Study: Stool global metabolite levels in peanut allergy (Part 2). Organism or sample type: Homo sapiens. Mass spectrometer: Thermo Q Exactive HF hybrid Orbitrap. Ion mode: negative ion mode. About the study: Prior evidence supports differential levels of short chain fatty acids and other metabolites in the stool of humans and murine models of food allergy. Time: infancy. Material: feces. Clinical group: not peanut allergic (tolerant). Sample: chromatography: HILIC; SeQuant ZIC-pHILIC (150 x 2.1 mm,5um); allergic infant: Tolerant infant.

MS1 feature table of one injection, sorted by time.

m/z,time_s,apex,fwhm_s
145.0610,692,2.4e6,13
271.0040,692,4.6e5,20
123.9816,694,3.4e5,19
93.0335,698,2.7e5,48
111.0078,702,5.8e5,8
293.0425,702,2.3e5,14
146.0450,706,5.1e7,15
131.0340,706,8.3e6,16
168.0271,706,1.4e6,16
152.0589,706,1.1e6,12
102.0550,706,7.8e5,12
128.0344,706,6.7e5,12
88.0393,707,3.3e6,17
315.0810,707,5.9e5,13
146.0135,707,5.2e5,11
264.9796,707,5.1e5,6
265.1361,707,4.8e5,12
249.0615,707,3.2e5,15
174.0402,710,1.2e6,10
111.0078,710,8.8e5,9
146.0762,710,3.8e5,12
265.1336,712,6.3e5,7
146.0124,712,3.0e5,14
174.0877,712,2.9e5,16
177.0398,712,2.5e5,23
264.9773,715,8.1e5,17
116.0706,717,1.3e7,15
161.0448,719,2.5e6,13
147.0609,719,2.3e5,8
265.0566,720,1.1e8,25
111.0078,720,1.3e6,23
287.0384,720,5.1e5,15
173.0086,720,2.7e5,36
87.0072,720,2.0e5,25
132.0292,722,4.1e6,15
137.0399,723,7.1e5,14
147.0290,724,2.4e7,15
264.9799,726,7.7e5,14
264.9771,729,4.7e5,4
104.0343,731,6.7e5,11
188.9858,731,3.7e5,11
90.9702,733,4.5e5,37
84.0080,734,9.2e5,281
217.0826,734,2.3e5,24
247.0458,734,2.2e5,14
119.0229,737,2.1e5,6
131.0817,738,1.0e6,13
196.0697,738,2.7e5,14
174.0877,739,7.2e6,14
73.0283,739,2.4e6,9
117.0413,739,6.4e5,6
117.0182,744,1.5e8,13
73.0283,744,3.1e6,10
99.0076,744,1.4e6,11
129.0184,744,4.1e5,15
139.0005,746,2.5e5,11
117.0414,747,1.4e6,8
116.9959,748,1.1e6,11
191.0192,751,3.6e7,14
87.0077,751,2.6e5,15
112.9870,752,7.6e5,12
117.0417,752,5.3e5,10
177.0399,752,3.8e5,16
84.0080,756,9.3e5,890
190.9708,756,2.3e5,7
173.0086,760,2.1e5,11
256.0509,760,2.0e5,36
513.1095,764,2.1e5,39
145.0134,765,4.7e6,14
170.0565,765,9.0e5,13
101.0233,765,7.8e5,13
179.0015,773,2.1e5,11
179.0556,776,2.8e5,14
103.0026,778,1.0e7,15
163.0242,788,2.0e5,17
115.0027,792,3.4e5,12
133.0133,793,1.2e7,14
513.1096,797,2.1e5,17
193.0349,800,2.9e5,40
182.9964,817,1.1e6,14
244.1666,829,4.9e5,24
101.0598,841,2.1e5,169
188.9389,846,2.2e5,93
149.0084,853,4.7e5,13
172.9574,861,2.0e5,96
146.9653,882,2.1e5,57
265.0565,891,5.0e5,5
88.9870,894,1.6e6,13
174.9369,895,3.3e5,13
96.9418,896,3.7e5,6
96.9590,899,2.7e7,13
194.9270,899,2.2e7,10
138.9697,899,1.2e6,14
216.9091,899,1.0e6,14
118.9410,899,8.9e5,19
195.9262,899,2.3e5,10
288.9871,904,2.4e5,6
191.0192,906,1.2e7,7
173.0085,906,2.8e6,11
129.0185,906,3.3e5,10
174.9820,915,2.5e5,5
175.0242,920,3.4e7,14
157.0135,921,1.9e6,14
197.0062,921,2.7e5,13
175.0667,923,3.0e5,16
174.9830,923,2.9e5,12
201.1353,993,3.7e5,19
93.0335,1011,4.1e5,823
180.0872,1022,2.0e5,31
131.0818,1056,2.3e5,21
122.9667,1072,2.2e5,319
112.9362,1128,5.1e5,13
145.0973,1158,1.8e6,26
172.9574,1164,2.2e5,337
173.1037,1223,1.4e6,27
183.1121,1223,4.9e5,23
146.9651,1235,6.3e5,496
121.0286,1402,2.0e5,266
156.9424,1569,3.5e5,101
96.9872,1575,5.8e5,24
100.9845,1576,1.4e7,37
188.9387,1576,6.5e6,24
228.9315,1576,3.5e6,22
272.9216,1576,7.2e5,22
400.8677,1576,7.0e5,38
334.8960,1576,5.3e5,23
122.9665,1578,6.3e6,28
145.9828,1579,2.5e5,23
166.9566,1580,7.8e6,27
144.9745,1580,7.5e6,36
162.9592,1580,5.2e6,24
184.9673,1580,3.6e6,28
294.9034,1580,1.2e6,23
80.0106,1580,9.0e5,31
206.9494,1580,7.7e5,22
140.9773,1580,6.2e5,28
347.8853,1585,3.0e5,44
146.9651,1612,4.1e5,46
204.9127,1639,2.2e5,20
72.9686,1655,1.7e6,10
93.0334,1658,2.8e5,23
72.9686,1661,1.9e6,5
138.9406,1661,9.0e5,43
220.8869,1662,1.5e6,27
160.9486,1663,1.7e7,31
260.9056,1663,2.1e6,22
118.9566,1663,1.0e6,28
398.8176,1663,2.3e5,17
200.9413,1663,2.1e5,33
116.9585,1665,1.5e7,32
198.9047,1665,6.2e6,24
139.9746,1665,5.7e6,31
236.8609,1665,4.1e6,22
95.9846,1665,3.3e6,32
154.9146,1665,2.1e6,23
182.9307,1665,1.4e6,43
298.8614,1665,8.1e5,21
336.8174,1665,7.3e5,19
216.9154,1665,4.3e5,22
320.8432,1665,2.6e5,26
436.7734,1665,2.2e5,19
292.8274,1665,2.1e5,18
72.9686,1666,2.1e6,17
172.9164,1668,3.1e5,40
74.9927,1718,2.0e5,48
